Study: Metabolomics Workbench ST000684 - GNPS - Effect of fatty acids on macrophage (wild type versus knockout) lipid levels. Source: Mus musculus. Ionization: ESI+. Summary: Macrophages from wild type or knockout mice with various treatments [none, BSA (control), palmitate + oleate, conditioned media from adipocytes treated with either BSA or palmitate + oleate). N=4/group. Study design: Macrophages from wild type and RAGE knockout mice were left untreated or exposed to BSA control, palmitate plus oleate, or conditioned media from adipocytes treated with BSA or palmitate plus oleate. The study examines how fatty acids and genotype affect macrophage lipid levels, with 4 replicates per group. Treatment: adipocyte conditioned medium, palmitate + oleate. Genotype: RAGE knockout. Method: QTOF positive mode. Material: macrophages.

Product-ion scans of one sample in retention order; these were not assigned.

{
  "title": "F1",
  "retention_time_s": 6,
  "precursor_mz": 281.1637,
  "peaks": [[281.164, 30.8], [239.150, 1.6], [236.933, 1.5], [207.091, 17.6], [206.088, 8.7], [205.084, 4.6], [197.103, 1.2], [160.995, 1.4], [159.032, 1.6], [158.995, 1.5], [151.027, 100.0], [150.025, 80.7], [149.022, 58.5], [123.033, 3.1], [122.031, 3.7], [121.028, 3.9], [98.976, 2.0], [84.083, 1.3]]
}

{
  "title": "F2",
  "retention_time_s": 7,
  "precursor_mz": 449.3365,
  "peaks": [[449.335, 100.0], [414.250, 2.8], [389.245, 3.4], [388.885, 0.7], [366.184, 2.6], [345.032, 2.6], [326.940, 2.5], [301.129, 5.4], [290.142, 1.2], [284.884, 2.3], [282.974, 7.3], [221.009, 0.5], [194.966, 2.3], [171.145, 8.8], [171.110, 1.8], [170.142, 0.9], [59.084, 1.1], [59.063, 33.9]]
}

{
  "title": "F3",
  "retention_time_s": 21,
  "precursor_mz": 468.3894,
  "peaks": [[468.383, 100.0], [459.795, 0.9], [451.356, 16.7], [451.204, 2.1], [433.330, 2.9], [433.199, 3.4], [415.318, 1.2], [283.172, 54.1], [279.164, 2.7], [239.141, 1.9], [221.135, 1.0], [217.101, 1.9], [190.048, 1.0], [177.109, 5.9], [173.077, 1.1], [133.084, 9.2], [120.080, 1.0], [89.059, 5.9]]
}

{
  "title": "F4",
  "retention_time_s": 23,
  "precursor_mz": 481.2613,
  "peaks": [[481.255, 45.5], [479.389, 1.1], [398.925, 14.7], [382.950, 16.2], [317.924, 1.4], [317.114, 10.3], [316.920, 91.7], [301.949, 1.2], [300.947, 75.9], [284.973, 8.6], [235.015, 1.2], [234.915, 23.1], [218.942, 80.4], [202.968, 8.4], [136.939, 100.0], [120.964, 2.2]]
}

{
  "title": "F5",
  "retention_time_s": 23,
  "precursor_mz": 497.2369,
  "peaks": [[497.236, 100.0], [495.652, 0.7], [414.899, 1.6], [398.923, 8.3], [332.895, 4.3], [316.921, 21.6], [300.947, 6.0], [234.916, 10.4], [218.943, 15.5], [136.939, 19.5]]
}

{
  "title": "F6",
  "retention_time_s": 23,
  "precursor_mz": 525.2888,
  "peaks": [[442.908, 88.2], [426.940, 21.6], [426.772, 27.7], [360.960, 87.8], [360.899, 18.4], [300.945, 16.9], [294.872, 19.5], [292.875, 26.3], [284.974, 22.8], [278.952, 28.2], [278.899, 100.0], [270.824, 19.6], [268.832, 15.8], [263.049, 21.0], [262.927, 37.1], [136.941, 27.5], [114.892, 65.1], [112.896, 36.6]]
}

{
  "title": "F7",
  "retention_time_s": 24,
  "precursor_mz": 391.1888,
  "peaks": [[391.185, 100.0], [374.237, 2.5], [347.093, 1.7], [309.106, 2.4], [309.079, 1.4], [308.850, 3.7], [293.111, 2.3], [293.054, 2.4], [292.876, 97.0], [291.088, 1.3], [279.154, 1.2], [233.047, 1.6], [218.940, 2.5], [210.869, 3.3], [167.037, 1.3], [149.023, 10.1], [136.940, 11.0], [112.895, 51.5]]
}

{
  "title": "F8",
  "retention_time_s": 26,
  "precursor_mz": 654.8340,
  "peaks": [[654.840, 100.0], [556.917, 26.9], [556.878, 12.4], [556.848, 23.7], [556.819, 7.4], [496.821, 11.5], [474.855, 22.6], [425.131, 6.7], [398.916, 8.0], [392.904, 33.3], [376.931, 13.6], [316.920, 10.2], [294.926, 11.7], [294.872, 31.2], [292.877, 21.1], [218.946, 8.7], [136.942, 9.1], [114.893, 6.5]]
}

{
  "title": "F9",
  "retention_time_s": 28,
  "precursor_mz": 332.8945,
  "peaks": [[332.894, 58.5], [316.184, 18.5], [315.198, 7.6], [298.203, 19.1], [280.236, 9.5], [279.216, 9.5], [266.179, 8.1], [265.186, 10.4], [252.210, 10.2], [251.163, 13.0], [251.130, 8.3], [251.113, 19.7], [238.180, 7.7], [234.914, 89.9], [176.873, 8.0], [136.940, 100.0], [88.113, 9.1], [59.063, 7.7]]
}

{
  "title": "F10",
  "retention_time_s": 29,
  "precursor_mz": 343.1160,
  "peaks": [[327.012, 7.9], [326.166, 17.5], [325.231, 18.4], [307.234, 10.2], [302.147, 91.4], [301.140, 17.7], [298.864, 9.4], [263.142, 18.3], [261.110, 100.0], [245.112, 15.4], [243.100, 7.4], [213.052, 14.3], [176.876, 15.9], [163.071, 12.9], [160.896, 12.9], [105.034, 9.3], [88.111, 7.0], [59.062, 8.2]]
}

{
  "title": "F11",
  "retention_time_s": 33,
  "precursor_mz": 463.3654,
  "peaks": [[463.363, 100.0], [376.258, 11.3], [88.113, 61.7]]
}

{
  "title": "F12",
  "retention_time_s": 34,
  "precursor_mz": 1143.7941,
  "peaks": [[1143.793, 27.9], [769.544, 2.1], [768.537, 100.0], [751.510, 41.6], [394.291, 1.3], [393.285, 94.4], [376.259, 66.2]]
}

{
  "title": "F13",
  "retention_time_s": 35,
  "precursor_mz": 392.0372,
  "peaks": [[376.258, 100.0], [375.249, 97.9], [375.197, 9.7], [374.264, 9.7], [374.241, 18.6], [357.275, 7.9], [357.235, 32.9], [343.249, 10.8], [343.165, 9.3], [315.196, 5.9], [311.218, 12.5], [308.201, 5.9], [280.154, 9.8], [279.155, 7.0], [201.124, 5.9], [150.031, 24.1], [149.022, 47.2], [131.087, 7.7]]
}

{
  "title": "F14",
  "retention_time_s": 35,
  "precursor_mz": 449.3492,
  "peaks": [[449.350, 100.0], [376.260, 13.0], [74.098, 12.8]]
}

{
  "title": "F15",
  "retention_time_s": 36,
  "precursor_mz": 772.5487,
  "peaks": [[772.549, 100.0], [755.532, 26.1], [755.502, 7.0], [754.511, 2.9], [584.853, 2.2], [414.214, 10.0], [398.242, 59.3], [397.299, 21.4], [396.294, 52.7], [395.293, 64.9], [394.292, 50.1], [393.288, 19.6], [380.273, 24.4], [379.269, 81.6], [378.266, 95.8], [377.264, 80.1], [376.286, 2.0], [376.261, 28.4]]
}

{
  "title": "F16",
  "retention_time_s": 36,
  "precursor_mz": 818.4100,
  "peaks": [[818.414, 50.1], [801.429, 1.3], [633.586, 3.9], [442.257, 2.2], [432.241, 61.3], [415.212, 100.0], [414.220, 1.9], [404.204, 17.7], [398.251, 1.0], [397.203, 2.0], [387.181, 22.8], [281.141, 6.7], [267.121, 2.2], [135.078, 2.8], [119.086, 10.7], [105.071, 2.0]]
}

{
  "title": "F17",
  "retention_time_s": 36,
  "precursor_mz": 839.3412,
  "peaks": [[839.341, 13.5], [464.369, 100.0], [463.365, 84.0], [453.168, 65.9], [425.137, 20.1], [88.113, 2.8]]
}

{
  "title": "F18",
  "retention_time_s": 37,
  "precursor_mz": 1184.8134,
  "peaks": [[1184.810, 32.2], [809.568, 40.6], [434.314, 100.0]]
}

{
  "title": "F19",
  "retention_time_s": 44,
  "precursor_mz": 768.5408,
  "peaks": [[768.539, 27.0], [751.511, 11.6], [393.286, 62.8], [376.260, 100.0]]
}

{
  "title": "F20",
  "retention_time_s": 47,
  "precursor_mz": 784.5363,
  "peaks": [[784.530, 33.0], [767.508, 15.5], [599.502, 2.7], [409.279, 2.9], [393.285, 64.9], [392.253, 26.8], [376.258, 100.0], [374.242, 2.1], [308.197, 1.4]]
}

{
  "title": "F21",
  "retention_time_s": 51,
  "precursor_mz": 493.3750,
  "peaks": [[493.375, 100.0], [491.790, 0.6], [476.298, 6.5], [420.247, 1.3], [420.229, 1.7], [392.245, 1.3], [374.240, 1.5], [364.172, 3.5], [363.173, 0.8], [351.125, 1.3], [308.113, 1.0], [307.104, 0.7], [252.045, 0.7], [184.077, 0.9], [118.121, 0.7], [102.127, 21.3], [101.106, 0.7], [59.063, 1.2]]
}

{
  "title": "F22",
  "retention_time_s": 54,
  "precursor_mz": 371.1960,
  "peaks": [[371.197, 100.0], [356.234, 3.3], [355.085, 2.6], [354.378, 2.6], [354.267, 6.6], [354.182, 4.5], [353.319, 2.6], [353.271, 5.9], [353.246, 5.7], [297.144, 4.3], [284.203, 2.8], [268.264, 97.9], [241.171, 6.0], [139.073, 2.7], [129.054, 5.0], [88.114, 2.8], [59.062, 63.7], [55.054, 2.7]]
}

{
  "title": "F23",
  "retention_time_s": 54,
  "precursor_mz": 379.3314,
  "peaks": [[379.331, 100.0], [362.295, 1.1], [319.213, 1.5], [306.243, 12.5], [296.168, 0.8], [256.995, 1.2], [250.084, 4.1], [240.193, 3.9], [236.165, 3.5], [232.074, 4.0], [214.955, 3.5], [204.079, 1.0], [196.946, 0.8], [170.119, 1.6], [123.117, 4.3], [102.129, 1.3], [101.106, 0.8], [81.073, 0.8]]
}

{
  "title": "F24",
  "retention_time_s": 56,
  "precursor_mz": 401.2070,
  "peaks": [[401.209, 100.0], [384.253, 1.4], [366.272, 2.0], [366.222, 1.8], [365.326, 1.8], [343.241, 0.9], [341.194, 0.9], [341.104, 3.1], [296.956, 2.9], [249.183, 1.5], [214.951, 1.0], [171.113, 0.6], [89.116, 5.2], [88.112, 20.4], [81.070, 0.9], [59.062, 51.6]]
}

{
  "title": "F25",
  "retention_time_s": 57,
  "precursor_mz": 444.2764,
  "peaks": [[427.385, 20.6], [427.337, 16.5], [427.286, 33.0], [426.372, 20.6], [409.334, 8.1], [409.322, 10.4], [409.300, 10.4], [409.193, 10.8], [409.163, 8.1], [391.330, 14.3], [376.256, 18.1], [315.253, 17.7], [302.181, 6.9], [256.263, 6.4], [209.132, 7.7], [185.116, 21.7], [102.127, 100.0], [88.117, 9.4]]
}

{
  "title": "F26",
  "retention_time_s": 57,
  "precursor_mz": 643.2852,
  "peaks": [[563.423, 1.1], [365.136, 100.0], [326.291, 1.7], [314.149, 6.1], [313.142, 7.8], [283.022, 1.2], [275.271, 6.4], [274.276, 10.9], [230.236, 1.1], [149.024, 2.3]]
}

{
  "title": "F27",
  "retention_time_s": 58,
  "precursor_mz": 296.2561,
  "peaks": [[296.256, 100.0], [279.160, 16.1], [205.086, 12.5], [149.023, 71.7], [121.027, 2.5]]
}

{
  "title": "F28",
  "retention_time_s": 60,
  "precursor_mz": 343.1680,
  "peaks": [[308.262, 1.5], [302.145, 6.7], [302.131, 1.0], [301.143, 1.3], [261.117, 1.4], [163.074, 100.0], [105.033, 20.7], [95.082, 1.1], [77.038, 1.9]]
}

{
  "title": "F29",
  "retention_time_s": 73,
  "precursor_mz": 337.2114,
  "peaks": [[337.214, 78.5], [320.281, 1.0], [319.264, 2.3], [279.091, 5.1], [216.946, 1.5], [59.063, 100.0]]
}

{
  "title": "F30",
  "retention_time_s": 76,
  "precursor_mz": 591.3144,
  "peaks": [[591.313, 100.0], [574.401, 57.6], [572.577, 2.6], [533.363, 9.6], [533.345, 10.1], [448.259, 8.1], [313.241, 4.2], [298.176, 2.5], [292.236, 8.4], [291.236, 2.5], [248.208, 2.3], [191.106, 2.0], [177.108, 3.4], [133.078, 1.7], [121.061, 1.6], [89.061, 4.7], [71.085, 1.5], [59.061, 4.5]]
}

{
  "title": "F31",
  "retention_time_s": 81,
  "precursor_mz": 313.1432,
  "peaks": [[313.144, 54.1], [296.159, 1.4], [295.266, 3.6], [295.229, 2.9], [281.213, 4.4], [268.262, 21.3], [239.068, 5.2], [205.087, 35.5], [165.131, 1.9], [149.023, 100.0], [135.120, 1.2], [133.096, 1.1], [121.026, 2.7], [91.055, 74.8], [65.042, 3.3], [59.064, 1.3], [57.077, 1.1], [55.056, 1.1]]
}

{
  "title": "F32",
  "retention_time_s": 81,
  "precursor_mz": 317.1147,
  "peaks": [[317.114, 100.0], [300.263, 1.3], [300.246, 2.8], [300.210, 2.0], [299.210, 2.0], [282.261, 1.4], [282.247, 2.7], [282.210, 1.4], [281.232, 2.6], [258.256, 2.3], [257.263, 2.1], [256.967, 12.0], [254.254, 1.5], [253.253, 0.9], [230.252, 0.9], [196.918, 1.1], [119.085, 1.6], [59.065, 2.5]]
}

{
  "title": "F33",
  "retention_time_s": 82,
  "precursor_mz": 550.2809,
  "peaks": [[533.363, 6.8], [533.299, 13.6], [533.249, 100.0], [533.211, 15.8], [507.243, 23.6], [507.219, 6.6], [490.299, 6.5], [409.274, 24.8], [399.171, 9.6], [387.293, 53.6], [323.181, 8.8], [272.296, 19.4], [265.115, 4.8], [221.088, 11.6], [164.009, 17.6], [120.968, 9.7], [119.087, 35.4], [119.049, 5.3]]
}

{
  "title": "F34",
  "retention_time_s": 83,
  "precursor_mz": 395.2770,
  "peaks": [[395.282, 100.0], [378.335, 3.0], [378.301, 4.4], [378.265, 93.1], [377.301, 3.2], [377.281, 7.6], [367.289, 2.3], [359.299, 4.0], [304.185, 3.4], [303.185, 1.6], [295.196, 2.1], [294.215, 1.6], [294.191, 4.2], [293.204, 3.1], [279.194, 2.3], [196.125, 1.9], [195.127, 2.5], [145.102, 2.2]]
}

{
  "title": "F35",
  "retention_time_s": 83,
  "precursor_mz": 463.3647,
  "peaks": [[463.364, 100.0], [454.831, 1.4], [446.331, 1.5], [446.124, 0.7], [428.300, 0.7], [376.260, 2.4], [362.215, 0.7], [88.112, 14.6]]
}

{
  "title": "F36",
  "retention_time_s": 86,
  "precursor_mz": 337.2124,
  "peaks": [[337.212, 67.5], [320.303, 1.4], [319.263, 2.0], [319.232, 1.3], [279.098, 3.4], [277.212, 2.1], [254.155, 1.6], [216.952, 2.2], [119.088, 1.2], [59.063, 100.0]]
}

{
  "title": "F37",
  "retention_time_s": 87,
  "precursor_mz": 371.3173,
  "peaks": [[371.313, 100.0], [354.282, 5.7], [353.280, 3.4], [353.249, 5.7], [336.309, 3.3], [335.278, 5.5], [334.773, 12.1], [298.240, 4.2], [285.160, 4.1], [282.282, 19.5], [251.193, 6.2], [228.135, 12.5], [227.131, 12.1], [129.056, 7.9], [123.117, 9.4], [121.102, 4.0], [111.043, 3.7], [59.063, 91.0]]
}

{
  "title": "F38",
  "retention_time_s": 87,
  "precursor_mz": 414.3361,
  "peaks": [[414.330, 70.0], [397.305, 100.0], [379.301, 13.9], [283.241, 10.5], [271.205, 5.0], [271.154, 33.9], [253.194, 15.2], [215.177, 3.4], [209.118, 1.9], [165.090, 4.7], [161.132, 3.4], [159.117, 1.9], [149.133, 1.8], [147.115, 3.2], [145.099, 1.6], [133.102, 1.6], [133.085, 2.1], [121.065, 4.9]]
}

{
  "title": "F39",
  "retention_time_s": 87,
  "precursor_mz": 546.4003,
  "peaks": [[546.399, 100.0], [529.376, 34.1], [528.352, 0.9], [441.316, 0.8], [403.238, 8.0], [335.258, 2.4], [315.169, 0.9], [291.229, 4.8], [273.224, 0.8], [247.203, 2.2], [221.139, 1.1], [209.114, 1.1], [184.073, 11.2], [177.112, 2.7], [165.090, 1.3], [133.085, 2.4], [121.063, 1.1], [89.060, 1.5]]
}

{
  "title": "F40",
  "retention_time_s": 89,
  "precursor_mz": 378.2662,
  "peaks": [[378.267, 100.0], [361.224, 4.9], [361.173, 2.9], [360.221, 2.9], [337.172, 3.8], [325.219, 3.7], [319.220, 2.8], [304.190, 2.7], [295.176, 3.6], [295.161, 5.3], [257.963, 10.1], [256.967, 15.6], [205.090, 5.2], [155.106, 2.6], [151.110, 5.7], [123.118, 3.2], [100.111, 18.6], [59.062, 2.8]]
}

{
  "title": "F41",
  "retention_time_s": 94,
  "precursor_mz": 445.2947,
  "peaks": [[428.383, 5.6], [410.332, 25.4], [396.292, 5.3], [392.329, 5.3], [378.310, 7.0], [348.330, 6.7], [319.229, 6.4], [301.215, 100.0], [301.132, 14.0], [283.226, 6.0], [227.142, 4.0], [173.124, 8.2], [149.132, 10.9], [145.093, 4.3], [135.114, 4.2], [123.088, 4.0], [95.083, 3.5], [59.062, 20.5]]
}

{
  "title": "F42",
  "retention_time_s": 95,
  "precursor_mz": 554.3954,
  "peaks": [[554.393, 17.8], [496.339, 100.0], [478.328, 6.1], [413.304, 1.9], [184.072, 10.1], [104.107, 2.3]]
}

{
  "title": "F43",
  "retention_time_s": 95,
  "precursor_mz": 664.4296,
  "peaks": [[664.433, 41.6], [647.449, 1.2], [606.385, 2.5], [584.474, 100.0], [567.440, 19.8], [549.482, 8.4], [544.342, 1.1], [518.330, 1.4], [371.225, 2.3], [329.308, 1.1], [184.076, 1.7], [177.107, 1.7], [133.088, 2.1]]
}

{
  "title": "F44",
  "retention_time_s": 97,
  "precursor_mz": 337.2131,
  "peaks": [[337.218, 94.2], [320.294, 1.2], [319.311, 1.1], [319.283, 2.1], [319.247, 1.9], [279.093, 6.4], [277.203, 11.5], [254.144, 1.4], [201.042, 5.6], [151.093, 1.2], [123.116, 1.1], [84.083, 1.7], [59.063, 100.0]]
}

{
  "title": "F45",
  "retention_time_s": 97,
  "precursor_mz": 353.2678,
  "peaks": [[312.151, 1.2], [294.193, 1.5], [294.176, 3.5], [293.179, 100.0]]
}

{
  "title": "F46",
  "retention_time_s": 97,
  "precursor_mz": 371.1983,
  "peaks": [[371.200, 55.4], [354.269, 30.4], [353.273, 8.9], [336.300, 6.8], [334.775, 9.8], [307.223, 6.5], [293.181, 7.0], [228.131, 100.0], [227.128, 78.4], [209.117, 8.7], [166.096, 12.6], [165.090, 16.4], [129.054, 7.1], [123.117, 9.1], [122.069, 10.9], [121.064, 17.9], [71.087, 10.2], [59.062, 31.7]]
}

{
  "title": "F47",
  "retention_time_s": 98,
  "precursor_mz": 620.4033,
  "peaks": [[620.397, 100.0], [603.320, 4.2], [603.239, 10.6], [585.321, 7.6], [560.313, 8.2], [560.289, 15.9], [540.482, 4.0], [540.445, 53.1], [523.429, 15.8], [519.330, 10.5], [504.276, 19.7], [457.205, 17.8], [445.195, 13.3], [397.202, 4.6], [301.145, 4.0], [294.040, 3.9], [184.069, 11.3], [133.083, 6.0]]
}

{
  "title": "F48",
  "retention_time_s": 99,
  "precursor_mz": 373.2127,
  "peaks": [[373.211, 100.0], [356.291, 0.9], [355.289, 0.5], [284.267, 17.1], [283.260, 5.0], [271.932, 0.5]]
}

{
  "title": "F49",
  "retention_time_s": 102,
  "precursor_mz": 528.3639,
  "peaks": [[528.364, 100.0], [511.470, 2.7], [511.296, 1.6], [511.212, 2.2], [510.304, 4.4], [492.248, 2.7], [492.220, 3.5], [484.181, 1.6], [469.287, 26.0], [467.792, 2.1], [431.180, 4.8], [415.314, 2.0], [387.286, 13.9], [339.290, 8.6], [250.181, 2.5], [161.016, 1.5], [121.112, 1.1], [104.101, 2.2]]
}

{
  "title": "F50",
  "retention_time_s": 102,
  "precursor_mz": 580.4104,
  "peaks": [[522.355, 100.0], [520.696, 1.1], [504.345, 5.4], [326.236, 1.1], [302.310, 1.5], [302.294, 1.3], [302.145, 45.1], [301.141, 42.6], [285.241, 1.2], [283.274, 1.3], [184.071, 20.7], [104.106, 1.9]]
}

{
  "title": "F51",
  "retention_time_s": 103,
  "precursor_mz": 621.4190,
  "peaks": [[561.323, 3.0], [561.295, 2.9], [561.240, 1.3], [505.276, 2.5], [491.338, 1.7], [367.194, 100.0], [343.225, 2.2], [343.196, 3.9], [319.148, 1.1], [317.108, 1.4], [185.079, 1.1], [184.073, 3.9]]
}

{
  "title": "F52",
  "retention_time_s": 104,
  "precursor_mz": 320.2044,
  "peaks": [[320.202, 15.3], [303.251, 44.3], [303.178, 8.7], [302.198, 2.8], [285.242, 100.0], [285.170, 74.1], [271.220, 3.1], [229.215, 6.1], [211.206, 19.8], [203.090, 15.4], [123.118, 3.2], [121.012, 17.9], [109.100, 2.9], [97.104, 1.8], [95.086, 3.9], [85.101, 2.8], [71.087, 3.4], [57.072, 4.0]]
}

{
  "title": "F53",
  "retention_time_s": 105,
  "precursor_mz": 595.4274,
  "peaks": [[595.431, 27.1], [536.279, 11.6], [535.116, 7.8], [515.392, 34.6], [515.371, 3.8], [508.325, 9.5], [341.193, 6.3], [317.234, 16.6], [317.200, 7.5], [317.115, 100.0], [301.138, 19.1], [293.188, 8.0], [293.172, 6.5], [267.157, 11.8], [256.962, 5.4], [185.074, 12.1], [184.081, 7.5], [184.066, 5.2]]
}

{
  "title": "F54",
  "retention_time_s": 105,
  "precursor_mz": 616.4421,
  "peaks": [[616.444, 100.0], [599.439, 4.6], [581.413, 6.6], [581.388, 8.9], [557.295, 3.5], [557.178, 3.2], [556.214, 5.4], [498.143, 2.9], [469.367, 3.3], [469.351, 9.6], [453.361, 21.6], [441.324, 6.1], [425.333, 8.3], [411.311, 3.6], [343.181, 6.8], [325.164, 2.9], [213.110, 5.4], [185.083, 3.3]]
}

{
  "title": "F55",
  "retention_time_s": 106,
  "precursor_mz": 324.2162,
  "peaks": [[324.220, 100.0], [307.250, 5.8], [307.211, 6.5], [307.192, 7.6], [307.174, 4.4], [289.217, 5.6], [289.160, 11.0], [282.179, 11.8], [279.162, 46.3], [279.102, 5.2], [271.232, 4.0], [241.135, 4.5], [223.109, 7.0], [205.085, 20.6], [195.101, 4.6], [163.038, 3.7], [149.023, 61.4], [107.051, 3.0]]
}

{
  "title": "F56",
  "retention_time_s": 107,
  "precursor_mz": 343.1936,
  "peaks": [[343.195, 100.0], [326.291, 0.8], [326.157, 0.6], [325.197, 1.1], [302.146, 11.4], [301.139, 1.8], [284.266, 36.7], [283.262, 7.9], [232.080, 0.6], [215.103, 0.8], [205.059, 0.8], [193.054, 1.5], [175.044, 0.7], [165.021, 1.6], [163.074, 1.7], [133.032, 0.9], [110.980, 0.6], [59.064, 0.7]]
}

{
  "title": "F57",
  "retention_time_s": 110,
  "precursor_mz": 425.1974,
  "peaks": [[425.196, 100.0], [408.340, 24.1], [408.266, 2.0], [408.250, 3.5], [407.351, 1.5], [407.329, 0.7], [407.296, 1.3], [407.191, 0.7], [389.333, 0.7], [365.259, 0.8], [365.225, 0.9], [365.191, 4.2], [240.149, 1.9], [239.150, 3.7], [155.005, 1.1], [133.083, 1.2], [89.060, 1.7], [59.062, 0.8]]
}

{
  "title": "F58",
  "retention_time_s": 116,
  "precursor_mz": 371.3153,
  "peaks": [[371.313, 100.0], [354.324, 19.3], [354.304, 7.4], [354.274, 23.1], [353.336, 5.8], [353.281, 19.3], [336.324, 9.4], [336.297, 31.4], [335.264, 5.6], [334.771, 5.6], [321.273, 7.3], [188.149, 9.8], [177.133, 6.8], [129.053, 15.1], [123.116, 19.6], [111.041, 6.5], [101.059, 9.8], [59.063, 94.3]]
}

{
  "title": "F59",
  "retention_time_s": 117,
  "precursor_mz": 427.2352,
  "peaks": [[410.327, 1.1], [383.180, 3.9], [377.300, 2.7], [369.209, 4.6], [367.214, 27.1], [307.194, 7.3], [293.178, 100.0], [269.147, 1.6], [149.018, 1.0], [130.999, 1.2], [59.063, 2.2]]
}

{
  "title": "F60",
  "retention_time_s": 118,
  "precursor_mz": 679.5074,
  "peaks": [[401.210, 1.4], [351.250, 100.0]]
}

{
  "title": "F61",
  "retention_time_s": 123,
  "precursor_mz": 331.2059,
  "peaks": [[316.179, 8.1], [314.281, 8.0], [314.145, 100.0], [313.251, 8.6], [313.147, 7.3], [282.247, 15.1], [238.132, 7.0], [219.209, 7.7], [206.092, 32.3], [205.084, 24.8], [176.985, 9.7], [150.025, 53.0], [149.023, 64.3], [98.985, 9.6], [95.081, 8.2], [92.058, 27.8], [91.055, 61.4], [59.063, 9.0]]
}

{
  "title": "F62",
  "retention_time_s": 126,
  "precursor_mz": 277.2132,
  "peaks": [[277.210, 100.0], [236.110, 1.4], [235.191, 2.1], [235.167, 19.5], [221.136, 2.7], [217.167, 4.0], [217.143, 5.4], [217.057, 2.0], [216.957, 8.0], [199.024, 3.8], [194.084, 5.1], [193.079, 2.5], [176.011, 2.4], [158.016, 10.8], [158.007, 9.6], [157.018, 12.5], [155.091, 3.4], [98.977, 16.6]]
}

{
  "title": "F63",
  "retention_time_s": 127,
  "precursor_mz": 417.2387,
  "peaks": [[417.243, 100.0], [400.346, 3.5], [400.313, 2.8], [400.288, 1.3], [399.318, 10.9], [385.351, 1.0], [381.323, 2.4], [368.293, 1.2], [353.332, 1.2], [353.304, 1.0], [350.289, 0.7], [343.198, 13.3], [335.128, 5.5], [298.279, 1.4], [145.100, 0.7], [139.127, 0.8], [107.082, 1.0], [59.064, 1.9]]
}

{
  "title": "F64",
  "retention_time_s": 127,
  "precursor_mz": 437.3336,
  "peaks": [[420.336, 4.5], [420.244, 7.5], [419.354, 6.0], [392.260, 4.3], [385.314, 7.2], [377.327, 6.4], [377.275, 6.4], [377.201, 17.0], [377.155, 7.1], [377.127, 100.0], [295.195, 23.0], [279.049, 4.9], [261.044, 39.9], [256.961, 7.0], [217.055, 18.1], [210.184, 9.5], [123.083, 4.9], [59.063, 66.9]]
}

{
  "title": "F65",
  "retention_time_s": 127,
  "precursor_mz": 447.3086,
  "peaks": [[431.091, 6.3], [430.312, 8.1], [406.326, 3.5], [387.242, 2.5], [374.315, 5.8], [373.203, 5.0], [321.247, 16.3], [308.265, 3.0], [303.232, 100.0], [285.218, 5.6], [257.233, 3.5], [207.212, 5.2], [191.106, 4.8], [149.013, 5.8], [123.119, 7.4], [123.110, 2.4], [95.088, 6.0], [59.062, 4.1]]
}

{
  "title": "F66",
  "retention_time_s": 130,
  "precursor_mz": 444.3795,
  "peaks": [[427.381, 24.6], [427.353, 29.1], [427.294, 26.1], [409.362, 9.9], [409.339, 13.5], [409.323, 15.3], [395.302, 15.9], [391.353, 29.0], [386.294, 14.4], [385.297, 10.5], [384.209, 10.9], [377.298, 16.6], [325.314, 14.0], [289.273, 9.1], [203.129, 11.1], [185.118, 22.1], [88.109, 10.2], [59.062, 100.0]]
}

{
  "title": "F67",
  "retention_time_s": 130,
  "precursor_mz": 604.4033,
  "peaks": [[604.397, 100.0], [587.371, 1.5], [569.380, 2.2], [545.319, 30.5], [544.273, 1.6], [524.450, 46.5], [507.424, 21.1], [501.296, 3.1], [463.336, 3.1], [455.326, 1.6], [441.346, 1.8], [441.314, 2.5], [390.291, 1.9], [313.303, 1.2], [283.174, 1.2], [177.119, 1.4], [133.085, 2.8], [104.107, 1.7]]
}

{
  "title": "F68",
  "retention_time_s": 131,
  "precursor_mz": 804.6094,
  "peaks": [[804.601, 100.0], [787.579, 6.8], [786.532, 0.6], [768.639, 2.8], [744.387, 0.8], [741.637, 1.3], [684.428, 0.7], [645.467, 0.6], [619.562, 0.8], [605.541, 1.5], [426.271, 14.9], [425.265, 11.5], [402.276, 0.7], [402.261, 0.7], [401.270, 2.4], [329.306, 1.0], [177.110, 0.7], [133.085, 0.9]]
}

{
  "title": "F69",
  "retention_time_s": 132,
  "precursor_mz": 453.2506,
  "peaks": [[436.363, 4.7], [435.298, 7.9], [418.339, 5.6], [417.232, 8.6], [395.402, 4.3], [393.231, 29.9], [393.172, 6.2], [393.140, 9.2], [352.199, 4.2], [343.194, 29.3], [327.252, 5.8], [319.193, 100.0], [311.172, 12.6], [310.170, 5.9], [299.316, 4.1], [295.193, 9.9], [281.300, 6.9], [59.062, 3.3]]
}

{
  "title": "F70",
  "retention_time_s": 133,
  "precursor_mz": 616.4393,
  "peaks": [[616.444, 100.0], [599.424, 9.6], [581.403, 13.1], [575.426, 9.9], [557.170, 3.3], [557.148, 2.8], [556.441, 12.5], [556.221, 3.1], [469.349, 10.6], [453.353, 18.9], [441.316, 6.3], [425.326, 4.6], [343.175, 6.7], [301.213, 2.6], [300.188, 2.8], [299.187, 4.5], [213.111, 3.4], [185.081, 3.2]]
}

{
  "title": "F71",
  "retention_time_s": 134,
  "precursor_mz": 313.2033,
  "peaks": [[296.190, 1.8], [295.246, 3.7], [295.195, 100.0], [239.070, 2.4], [229.194, 1.5], [205.085, 13.9], [183.121, 1.4], [171.113, 1.1], [169.097, 1.1], [149.022, 50.5], [145.099, 1.4], [135.120, 2.1], [131.087, 1.9], [127.071, 1.2], [121.028, 1.5], [91.055, 41.0], [65.040, 1.9], [59.063, 1.7]]
}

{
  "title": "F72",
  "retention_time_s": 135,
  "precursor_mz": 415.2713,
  "peaks": [[397.308, 1.2], [355.216, 21.0], [313.207, 1.3], [295.194, 100.0]]
}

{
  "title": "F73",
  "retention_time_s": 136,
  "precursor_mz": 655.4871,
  "peaks": [[655.481, 98.5], [653.366, 1.9], [613.541, 1.8], [595.504, 34.0], [595.411, 2.8], [554.449, 2.6], [554.425, 2.0], [553.454, 7.0], [535.455, 33.6], [399.250, 9.7], [377.266, 61.9], [339.254, 2.4], [301.210, 100.0], [301.141, 3.2], [298.206, 1.9], [296.199, 2.4], [295.189, 1.8], [279.217, 12.2]]
}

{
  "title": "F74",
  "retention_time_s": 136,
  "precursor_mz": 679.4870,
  "peaks": [[677.269, 1.6], [661.404, 1.6], [643.378, 1.6], [578.430, 1.1], [559.448, 3.3], [423.245, 13.3], [401.265, 100.0], [349.217, 3.6], [349.201, 2.2], [301.212, 39.5], [300.279, 1.0]]
}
